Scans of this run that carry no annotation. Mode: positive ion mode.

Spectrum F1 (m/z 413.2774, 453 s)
• 105.076 = 184
• 119.086 = 207
• 121.105 = 167
• 133.107 = 177
• 145.106 = 197
• 147.117 = 267
• 149.135 = 205
• 157.104 = 184
• 159.118 = 197
• 161.137 = 408
• 168.105 = 188
• 173.134 = 177
• 185.128 = 184
• 213.169 = 202
• 261.189 = 162
• 357.289 = 322
• 411.286 = 300
• 413.278 = 999

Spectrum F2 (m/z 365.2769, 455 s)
• 120.085 = 119
• 128.070 = 115
• 131.093 = 133
• 149.063 = 156
• 159.093 = 128
• 163.083 = 191
• 172.086 = 135
• 183.121 = 175
• 199.090 = 117
• 201.132 = 119
• 219.063 = 126
• 227.119 = 130
• 237.114 = 114
• 275.149 = 122
• 331.095 = 115
• 358.285 = 117
• 363.325 = 217
• 365.276 = 999

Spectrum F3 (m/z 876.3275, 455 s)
• 109.033 = 575
• 126.059 = 970
• 145.054 = 263
• 166.087 = 221
• 168.068 = 244
• 168.113 = 285
• 180.107 = 694
• 198.080 = 391
• 203.103 = 228
• 235.088 = 209
• 240.093 = 263
• 258.103 = 759
• 276.118 = 999
• 385.199 = 235
• 464.233 = 276
• 465.251 = 216
• 583.270 = 228
• 586.284 = 264

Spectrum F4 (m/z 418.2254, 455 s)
• 108.084 = 45
• 130.069 = 999
• 131.072 = 57
• 145.109 = 45
• 152.075 = 100
• 159.122 = 52
• 215.187 = 64
• 229.139 = 213
• 230.138 = 64
• 242.151 = 48
• 243.157 = 48
• 271.149 = 64
• 273.163 = 73
• 289.164 = 697
• 290.165 = 107
• 295.152 = 85
• 301.162 = 389
• 302.165 = 86

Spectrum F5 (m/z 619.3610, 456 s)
• 124.083 = 36
• 146.097 = 45
• 148.075 = 199
• 166.090 = 48
• 168.107 = 35
• 180.104 = 70
• 202.088 = 566
• 203.092 = 108
• 313.156 = 58
• 315.174 = 999
• 316.177 = 184
• 325.158 = 32
• 327.173 = 249
• 328.178 = 73
• 492.228 = 37
• 540.021 = 39
• 617.352 = 47
• 619.360 = 136

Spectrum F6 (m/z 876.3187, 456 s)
• 109.030 = 405
• 126.057 = 898
• 127.042 = 192
• 145.049 = 223
• 155.072 = 285
• 180.107 = 412
• 199.060 = 223
• 235.084 = 358
• 240.093 = 486
• 258.101 = 673
• 276.114 = 999
• 305.189 = 219
• 306.196 = 202
• 583.362 = 407
• 585.283 = 272
• 587.303 = 187
• 589.319 = 241
• 876.310 = 236

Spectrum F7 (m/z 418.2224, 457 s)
• 107.085 = 142
• 109.105 = 156
• 129.075 = 148
• 130.069 = 999
• 131.073 = 217
• 149.099 = 193
• 161.135 = 179
• 201.158 = 143
• 203.184 = 175
• 229.138 = 570
• 239.188 = 159
• 255.217 = 175
• 271.152 = 170
• 289.161 = 704
• 290.165 = 227
• 295.149 = 227
• 301.161 = 452
• 357.284 = 143

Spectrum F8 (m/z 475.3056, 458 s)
• 121.105 = 138
• 137.061 = 80
• 147.120 = 101
• 149.096 = 82
• 165.089 = 68
• 180.104 = 71
• 185.138 = 90
• 187.147 = 57
• 191.098 = 58
• 199.110 = 56
• 201.167 = 55
• 203.143 = 74
• 241.122 = 55
• 249.172 = 61
• 388.262 = 56
• 473.317 = 68
• 473.367 = 64
• 475.302 = 999

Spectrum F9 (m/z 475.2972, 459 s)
• 135.118 = 173
• 136.115 = 127
• 147.112 = 179
• 149.094 = 196
• 160.118 = 116
• 161.132 = 180
• 164.065 = 127
• 165.090 = 186
• 168.100 = 118
• 180.098 = 129
• 191.105 = 143
• 208.088 = 111
• 218.117 = 121
• 245.156 = 166
• 251.168 = 134
• 297.183 = 159
• 473.331 = 180
• 475.296 = 999

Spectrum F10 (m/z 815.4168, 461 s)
• 168.065 = 144
• 180.101 = 186
• 276.107 = 128
• 291.165 = 149
• 293.186 = 126
• 331.072 = 119
• 380.207 = 122
• 388.174 = 116
• 400.171 = 999
• 401.174 = 252
• 402.160 = 117
• 525.253 = 741
• 525.329 = 158
• 526.253 = 403
• 527.264 = 146
• 690.327 = 470
• 691.333 = 199
• 815.410 = 559

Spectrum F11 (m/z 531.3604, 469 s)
• 124.079 = 271
• 149.085 = 203
• 197.134 = 208
• 199.070 = 221
• 217.055 = 187
• 265.171 = 217
• 333.134 = 205
• 344.314 = 196
• 347.249 = 192
• 395.979 = 201
• 399.285 = 205
• 445.201 = 278
• 494.311 = 219
• 497.332 = 196
• 513.350 = 278
• 514.382 = 235
• 529.345 = 445
• 531.363 = 999

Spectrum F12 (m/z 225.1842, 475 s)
• 95.046 = 80
• 96.935 = 83
• 97.963 = 82
• 99.042 = 172
• 100.047 = 78
• 121.077 = 77
• 126.069 = 87
• 130.964 = 86
• 139.085 = 78
• 149.134 = 82
• 152.112 = 100
• 168.083 = 77
• 169.105 = 115
• 170.068 = 77
• 179.001 = 78
• 194.184 = 99
• 209.016 = 90
• 225.184 = 999

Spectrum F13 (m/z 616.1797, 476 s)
• 133.085 = 173
• 146.088 = 63
• 148.072 = 127
• 166.084 = 66
• 180.100 = 154
• 194.125 = 64
• 202.083 = 718
• 203.088 = 64
• 225.184 = 75
• 283.144 = 66
• 313.146 = 159
• 315.168 = 999
• 316.170 = 103
• 325.151 = 129
• 327.168 = 433
• 557.164 = 150
• 558.163 = 106
• 616.176 = 370

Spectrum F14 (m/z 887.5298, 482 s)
• 166.086 = 126
• 180.102 = 999
• 181.108 = 141
• 287.138 = 144
• 297.127 = 94
• 303.172 = 402
• 305.188 = 586
• 306.191 = 96
• 430.273 = 773
• 431.270 = 201
• 437.194 = 446
• 438.196 = 126
• 470.267 = 612
• 471.267 = 259
• 593.338 = 188
• 595.352 = 827
• 596.358 = 280
• 597.361 = 103

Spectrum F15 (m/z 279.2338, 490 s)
• 188.085 = 249
• 196.097 = 304
• 197.106 = 290
• 201.092 = 205
• 202.099 = 274
• 203.109 = 359
• 209.111 = 306
• 210.115 = 297
• 211.107 = 591
• 213.094 = 210
• 216.114 = 249
• 217.107 = 191
• 218.113 = 755
• 219.107 = 195
• 226.112 = 331
• 239.122 = 313
• 248.125 = 999
• 249.129 = 214

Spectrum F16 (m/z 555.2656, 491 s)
• 104.038 = 53
• 135.076 = 60
• 136.115 = 61
• 152.075 = 54
• 155.072 = 90
• 168.102 = 62
• 177.112 = 65
• 180.103 = 90
• 181.103 = 57
• 234.151 = 59
• 287.147 = 48
• 315.236 = 66
• 511.234 = 101
• 512.234 = 67
• 537.254 = 64
• 553.240 = 49
• 553.406 = 64
• 555.266 = 999

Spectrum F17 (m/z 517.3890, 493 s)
• 133.088 = 49
• 147.081 = 46
• 153.076 = 73
• 180.105 = 125
• 181.105 = 51
• 199.150 = 56
• 216.042 = 61
• 229.162 = 59
• 262.262 = 57
• 366.299 = 47
• 431.253 = 47
• 487.377 = 92
• 488.381 = 56
• 491.798 = 50
• 499.343 = 86
• 515.283 = 47
• 515.374 = 230
• 517.393 = 999

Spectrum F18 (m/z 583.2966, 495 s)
• 117.089 = 257
• 166.090 = 340
• 177.117 = 280
• 180.103 = 400
• 265.129 = 285
• 289.140 = 444
• 297.129 = 295
• 299.142 = 261
• 311.139 = 543
• 395.789 = 259
• 418.212 = 241
• 430.220 = 344
• 524.253 = 219
• 546.370 = 573
• 547.374 = 293
• 581.383 = 273
• 581.391 = 219
• 583.293 = 999

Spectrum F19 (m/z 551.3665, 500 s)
• 124.074 = 53
• 126.092 = 145
• 134.098 = 101
• 136.113 = 325
• 137.118 = 79
• 138.098 = 56
• 166.085 = 61
• 180.103 = 999
• 181.106 = 67
• 244.117 = 53
• 246.088 = 59
• 259.183 = 305
• 277.223 = 54
• 300.189 = 92
• 301.199 = 113
• 303.173 = 136
• 305.186 = 102
• 426.283 = 126

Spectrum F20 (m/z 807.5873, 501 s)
• 357.284 = 69
• 358.286 = 19
• 413.272 = 59
• 414.277 = 18
• 415.289 = 999
• 416.292 = 274
• 417.294 = 45
• 433.298 = 122
• 434.304 = 31
• 608.930 = 11

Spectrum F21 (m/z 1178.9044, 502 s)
• 195.139 = 11
• 215.183 = 13
• 243.214 = 13
• 321.262 = 12
• 339.273 = 72
• 340.276 = 20
• 357.286 = 999
• 357.904 = 12
• 358.288 = 306
• 359.290 = 46
• 375.295 = 199
• 376.298 = 56
• 393.305 = 21
• 767.593 = 26
• 768.595 = 17
• 785.605 = 143
• 786.608 = 67
• 787.610 = 19

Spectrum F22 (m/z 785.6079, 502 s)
• 135.118 = 25
• 175.150 = 23
• 189.166 = 28
• 195.140 = 48
• 215.182 = 54
• 221.156 = 34
• 229.198 = 24
• 243.214 = 41
• 247.172 = 33
• 261.188 = 25
• 275.204 = 27
• 321.262 = 37
• 339.273 = 130
• 340.276 = 37
• 357.287 = 999
• 358.288 = 471
• 359.290 = 55
• 375.294 = 56

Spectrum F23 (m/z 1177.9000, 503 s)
• 195.140 = 14
• 215.182 = 13
• 243.214 = 13
• 321.262 = 11
• 339.273 = 79
• 340.275 = 19
• 357.287 = 999
• 357.904 = 14
• 358.288 = 344
• 359.290 = 41
• 375.295 = 213
• 376.298 = 53
• 393.305 = 25
• 767.593 = 26
• 768.596 = 14
• 785.605 = 156
• 786.607 = 61
• 787.608 = 21

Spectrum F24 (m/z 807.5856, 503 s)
• 357.283 = 56
• 358.286 = 22
• 413.270 = 47
• 414.274 = 18
• 415.288 = 999
• 416.291 = 259
• 417.294 = 44
• 433.298 = 105
• 434.302 = 33
• 608.929 = 11
• 805.539 = 11

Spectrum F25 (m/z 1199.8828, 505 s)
• 141.054 = 18
• 155.072 = 56
• 199.099 = 14
• 413.271 = 141
• 413.366 = 10
• 414.274 = 53
• 415.287 = 999
• 416.291 = 245
• 417.291 = 44
• 433.298 = 123
• 434.303 = 49
• 435.293 = 13
• 805.559 = 24
• 807.585 = 163
• 807.697 = 15
• 808.585 = 97
• 809.596 = 24

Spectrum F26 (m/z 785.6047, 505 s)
• 195.141 = 52
• 215.183 = 39
• 221.157 = 30
• 243.214 = 30
• 247.172 = 29
• 261.188 = 29
• 321.263 = 32
• 337.257 = 44
• 339.273 = 104
• 340.275 = 34
• 355.268 = 136
• 356.271 = 43
• 357.285 = 999
• 358.287 = 288
• 359.289 = 38
• 373.279 = 96
• 374.281 = 33
• 375.293 = 42

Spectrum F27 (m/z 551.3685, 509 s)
• 120.086 = 12
• 121.092 = 12
• 124.078 = 18
• 126.093 = 43
• 134.100 = 12
• 136.114 = 291
• 137.117 = 25
• 138.093 = 12
• 180.105 = 999
• 181.107 = 129
• 182.111 = 17
• 259.184 = 191
• 260.187 = 59
• 261.197 = 13
• 301.194 = 29
• 305.190 = 48
• 426.284 = 47
• 427.287 = 23

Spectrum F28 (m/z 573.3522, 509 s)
• 136.118 = 59
• 146.060 = 179
• 148.075 = 254
• 149.080 = 47
• 177.115 = 62
• 202.087 = 999
• 203.090 = 131
• 281.165 = 101
• 283.181 = 76
• 315.172 = 867
• 316.178 = 139
• 317.181 = 64
• 327.173 = 486
• 328.175 = 73
• 329.176 = 56
• 448.260 = 76
• 450.186 = 45
• 573.354 = 246

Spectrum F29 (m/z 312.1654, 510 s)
• 115.057 = 116
• 131.053 = 328
• 135.061 = 114
• 138.093 = 165
• 141.072 = 999
• 169.067 = 686
• 170.072 = 165
• 197.062 = 325
• 197.098 = 165
• 199.080 = 247
• 207.031 = 249
• 223.107 = 165
• 225.049 = 491
• 227.076 = 313
• 228.083 = 135
• 253.117 = 176
• 283.138 = 122
• 299.067 = 168

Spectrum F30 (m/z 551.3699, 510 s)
• 121.091 = 28
• 124.079 = 41
• 126.093 = 46
• 134.098 = 17
• 136.115 = 240
• 137.116 = 34
• 138.092 = 31
• 180.106 = 999
• 181.109 = 110
• 259.185 = 129
• 260.188 = 28
• 261.198 = 31
• 301.197 = 19
• 305.192 = 62
• 426.284 = 52
• 427.284 = 28
• 511.350 = 17
• 549.354 = 22

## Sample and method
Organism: Homo sapiens
MS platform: maXis
Study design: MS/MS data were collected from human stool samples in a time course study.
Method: maXis instrument, MS/MS
Material: stool
Project: Human Stool Study from Human Stool
Keywords: Human, Time Course, Stool
